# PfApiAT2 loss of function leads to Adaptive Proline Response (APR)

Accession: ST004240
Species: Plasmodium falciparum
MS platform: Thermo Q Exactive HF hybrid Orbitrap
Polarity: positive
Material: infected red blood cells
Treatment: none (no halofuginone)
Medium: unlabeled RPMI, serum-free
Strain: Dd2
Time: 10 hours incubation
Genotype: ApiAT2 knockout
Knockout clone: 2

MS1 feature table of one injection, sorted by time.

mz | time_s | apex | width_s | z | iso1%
207.138 | 124 | 3.1e5 | 6 | - | -
317.113 | 124 | 3.0e5 | 2 | - | -
319.226 | 124 | 2.9e5 | 4 | - | -
283.144 | 124 | 2.9e5 | 3 | - | -
221.190 | 124 | 2.8e5 | 2 | - | -
601.519 | 124 | 1.9e6 | 2 | 1 | 33
333.144 | 124 | 1.8e6 | 2 | 1 | 19
254.211 | 124 | 1.7e6 | 2 | 1 | 17
147.931 | 124 | 1.3e6 | 2 | - | -
385.346 | 124 | 1.2e6 | 2 | 1 | 28
240.195 | 124 | 9.3e5 | 2 | - | -
424.363 | 124 | 9.1e5 | 2 | - | -
151.148 | 124 | 8.0e5 | 2 | - | -
188.957 | 124 | 7.8e5 | 2 | - | -
121.101 | 124 | 7.8e5 | 4 | - | -
209.117 | 124 | 7.5e5 | 3 | - | -
229.180 | 124 | 7.4e5 | 2 | - | -
314.305 | 124 | 6.4e5 | 2 | - | -
468.389 | 124 | 6.4e5 | 2 | 1 | 28
119.086 | 124 | 6.4e5 | 2 | - | -
272.221 | 124 | 6.4e5 | 2 | - | -
169.122 | 124 | 6.1e5 | 3 | - | -
575.503 | 124 | 5.5e5 | 3 | 1 | 51
625.518 | 124 | 5.3e5 | 2 | 1 | 41
258.206 | 124 | 5.3e5 | 2 | - | -
387.303 | 124 | 5.3e5 | 2 | 1 | 31
215.164 | 124 | 5.3e5 | 2 | - | -
199.188 | 124 | 5.3e5 | 28 | - | -
597.487 | 124 | 5.0e5 | 2 | 1 | 47
245.138 | 124 | 4.9e5 | 2 | - | -
700.571 | 124 | 4.9e5 | 2 | 1 | 53
397.382 | 124 | 4.7e5 | 2 | - | -
335.221 | 124 | 4.3e5 | 3 | - | -
239.200 | 124 | 4.2e5 | 2 | - | -
229.143 | 124 | 3.9e5 | 4 | - | -
576.410 | 124 | 3.6e5 | 2 | - | -
249.148 | 124 | 3.6e5 | 6 | - | -
294.242 | 124 | 3.5e5 | 2 | - | -
419.351 | 124 | 3.4e5 | 3 | - | -
767.373 | 124 | 3.3e5 | 2 | - | -
107.070 | 124 | 3.3e5 | 64 | - | -
135.080 | 124 | 3.0e5 | 4 | - | -
526.431 | 124 | 2.9e5 | 2 | - | -
173.165 | 124 | 2.8e5 | 2 | - | -
213.112 | 124 | 2.8e5 | 8 | - | -
682.560 | 124 | 2.8e5 | 2 | - | -
283.107 | 124 | 2.8e5 | 2 | - | -
184.170 | 124 | 2.8e5 | 3 | - | -
678.361 | 124 | 2.8e5 | 2 | - | -
391.202 | 124 | 2.7e5 | 2 | - | -
752.398 | 124 | 2.7e5 | 2 | - | -
216.195 | 124 | 3.4e6 | 2 | 1 | 13
369.351 | 124 | 1.6e6 | 4 | 1 | 30
212.164 | 124 | 1.4e6 | 2 | 1 | 13
599.503 | 124 | 1.3e6 | 2 | 1 | 44
161.132 | 124 | 1.1e6 | 2 | - | -
167.106 | 124 | 1.1e6 | 9 | 1 | 14
198.149 | 124 | 8.3e5 | 2 | - | -
227.212 | 124 | 7.0e5 | 2 | - | -
212.092 | 124 | 5.8e5 | 5 | - | -
81.070 | 124 | 5.3e5 | 2 | - | -
181.158 | 124 | 5.2e5 | 2 | - | -
230.175 | 124 | 4.7e5 | 2 | - | -
517.367 | 124 | 4.5e5 | 2 | 1 | 39
170.117 | 124 | 4.4e5 | 3 | - | -
210.185 | 124 | 4.3e5 | 2 | - | -
512.415 | 124 | 4.0e5 | 2 | - | -
163.148 | 124 | 3.7e5 | 3 | - | -
623.502 | 124 | 3.4e5 | 2 | 1 | 44
403.357 | 124 | 3.1e5 | 1 | - | -
105.070 | 124 | 3.0e5 | 3 | - | -
265.143 | 124 | 3.0e5 | 6 | - | -
270.242 | 124 | 2.9e5 | 2 | - | -
199.169 | 124 | 2.7e5 | 2 | - | -
177.127 | 124 | 2.7e5 | 6 | - | -
313.273 | 125 | 1.6e6 | 14 | 1 | 21
603.534 | 125 | 1.3e6 | 3 | 1 | 43
401.341 | 125 | 1.1e6 | 3 | 1 | 33
207.159 | 125 | 8.6e5 | 8 | - | -
577.518 | 125 | 7.5e5 | 5 | 1 | 33
159.030 | 125 | 5.8e5 | 9 | - | -
550.628 | 125 | 3.2e5 | 6 | - | -
520.509 | 125 | 3.1e5 | 2 | - | -
560.279 | 125 | 2.6e5 | 2 | 2 | 72
130.159 | 125 | 1.8e6 | 2 | - | -
637.559 | 125 | 5.1e5 | 20 | - | -
337.273 | 125 | 4.5e5 | 5 | 1 | 27
186.229 | 125 | 3.0e5 | 7 | - | -
118.065 | 126 | 1.1e6 | 15 | 1 | 14
634.539 | 126 | 6.2e5 | 24 | - | -
660.555 | 126 | 4.6e5 | 5 | - | -
186.212 | 126 | 4.4e5 | 1 | - | -
215.088 | 126 | 2.7e5 | 15 | - | -
230.140 | 126 | 1.4e6 | 12 | 1 | 15
74.096 | 126 | 1.3e6 | 3 | - | -
284.331 | 126 | 1.1e6 | 8 | 1 | 22
636.555 | 126 | 9.9e5 | 22 | - | -
639.574 | 126 | 7.6e5 | 22 | - | -
613.558 | 126 | 6.6e5 | 20 | 1 | 27
610.539 | 126 | 6.6e5 | 19 | - | -
146.081 | 126 | 3.3e5 | 16 | - | -
83.060 | 126 | 2.9e5 | 7 | - | -
166.097 | 126 | 2.8e5 | 17 | - | -
122.081 | 126 | 2.9e5 | 7 | - | -
74.096 | 127 | 1.5e6 | 1 | - | -
214.100 | 127 | 3.0e5 | 4 | - | -
611.543 | 127 | 2.8e5 | 20 | - | -
341.304 | 127 | 5.2e5 | 18 | - | -
334.326 | 127 | 3.3e5 | 2 | - | -
165.087 | 127 | 2.9e5 | 12 | - | -
130.159 | 127 | 1.8e6 | 2 | - | -
80.948 | 127 | 4.5e5 | 12 | - | -
186.213 | 127 | 4.1e5 | 3 | - | -
214.079 | 129 | 3.5e5 | 20 | - | -
214.081 | 129 | 3.1e5 | 2 | - | -
147.076 | 129 | 2.7e5 | 12 | - | -
130.159 | 130 | 1.7e6 | 1 | - | -
73.065 | 130 | 3.3e5 | 9 | - | -
214.100 | 130 | 2.6e5 | 2 | - | -
202.216 | 130 | 3.0e6 | 9 | 1 | 14
130.159 | 130 | 1.4e6 | 1 | - | -
338.050 | 130 | 3.7e5 | 9 | - | -
340.046 | 130 | 3.3e5 | 9 | - | -
339.288 | 132 | 2.4e6 | 18 | 1 | 24
638.571 | 132 | 1.8e6 | 22 | - | -
612.555 | 132 | 1.6e6 | 22 | - | -
334.293 | 132 | 2.6e5 | 4 | - | -
102.128 | 133 | 6.0e5 | 7 | - | -
186.218 | 133 | 3.2e5 | 5 | - | -
662.571 | 134 | 3.0e5 | 18 | - | -
164.092 | 134 | 2.6e5 | 19 | - | -
641.590 | 134 | 3.6e5 | 17 | - | -
640.587 | 135 | 8.5e5 | 16 | - | -
214.081 | 135 | 2.7e5 | 16 | - | -
100.076 | 136 | 3.0e5 | 56 | - | -
118.065 | 137 | 6.4e5 | 2 | - | -
102.128 | 139 | 5.3e5 | 13 | - | -
125.090 | 139 | 3.9e5 | 52 | - | -
532.355 | 142 | 1.5e6 | 5 | 1 | 37
504.323 | 142 | 3.4e6 | 5 | 1 | 30
487.297 | 142 | 1.4e6 | 6 | 1 | 35
336.326 | 142 | 5.5e5 | 7 | 1 | 23
158.027 | 143 | 3.1e6 | 1 | - | -
352.320 | 143 | 3.2e5 | 18 | - | -
256.227 | 145 | 1.0e6 | 5 | 1 | 21
315.133 | 145 | 9.6e5 | 6 | 1 | 21
250.177 | 145 | 1.2e6 | 3 | 1 | 7
109.101 | 145 | 5.2e5 | 3 | - | -
254.211 | 145 | 3.5e5 | 3 | 1 | 16
229.180 | 145 | 3.0e5 | 3 | 1 | 26
193.159 | 146 | 3.4e6 | 3 | 1 | 14
175.148 | 146 | 1.8e6 | 3 | 1 | 15
328.320 | 146 | 9.8e5 | 2 | 1 | 20
273.253 | 146 | 8.7e5 | 3 | 1 | 15
326.305 | 146 | 7.5e5 | 2 | 1 | 21
240.195 | 146 | 2.9e5 | 2 | - | -
266.151 | 146 | 2.7e5 | 1 | - | -
95.086 | 146 | 3.8e5 | 4 | - | -
236.162 | 146 | 2.7e5 | 3 | - | -
300.289 | 146 | 8.6e5 | 3 | 1 | 19
161.132 | 146 | 6.1e5 | 3 | 1 | 14
197.154 | 146 | 1.2e6 | 3 | 1 | 15
179.143 | 146 | 1.0e6 | 3 | 1 | 13
215.164 | 147 | 3.2e5 | 3 | - | -
73.065 | 147 | 3.8e5 | 6 | - | -
200.164 | 148 | 1.4e6 | 4 | 1 | 14
207.159 | 148 | 1.1e6 | 5 | - | -
183.138 | 148 | 2.8e5 | 3 | - | -
212.164 | 148 | 7.7e5 | 4 | 1 | 16
333.144 | 148 | 7.0e5 | 10 | 1 | 19
301.118 | 148 | 1.6e6 | 12 | 1 | 17
186.149 | 149 | 4.5e5 | 6 | 1 | 13
212.092 | 149 | 4.0e5 | 11 | 1 | 16
118.065 | 150 | 6.8e5 | 22 | - | -
198.149 | 150 | 4.2e5 | 7 | 1 | 16
242.211 | 150 | 6.1e5 | 11 | - | -
127.050 | 152 | 1.6e6 | 6 | - | -
127.050 | 153 | 1.7e6 | 2 | - | -
144.982 | 153 | 5.9e5 | 1 | - | -
172.133 | 154 | 7.6e5 | 12 | 1 | 12
155.106 | 155 | 4.4e5 | 17 | - | -
127.050 | 155 | 2.0e6 | 2 | - | -
617.179 | 155 | 6.2e5 | 8 | 1 | 22
651.144 | 156 | 3.0e5 | 9 | - | -
616.175 | 156 | 1.5e6 | 8 | - | -
669.179 | 157 | 4.8e5 | 8 | - | -
74.096 | 157 | 2.3e6 | 2 | - | -
265.003 | 157 | 9.4e5 | 47 | - | -
113.035 | 157 | 7.0e5 | 4 | - | -
127.050 | 157 | 2.6e6 | 2 | - | -
361.139 | 157 | 8.4e5 | 19 | - | -
113.035 | 158 | 8.0e5 | 2 | - | -
216.195 | 159 | 2.7e6 | 11 | - | -
74.096 | 159 | 2.1e6 | 3 | - | -
181.159 | 160 | 2.7e5 | 11 | - | -
570.171 | 160 | 4.1e5 | 10 | - | -
113.035 | 161 | 1.0e6 | 3 | - | -
127.050 | 162 | 3.3e6 | 4 | - | -
217.199 | 162 | 3.6e5 | 11 | - | -
200.092 | 162 | 2.9e5 | 20 | - | -
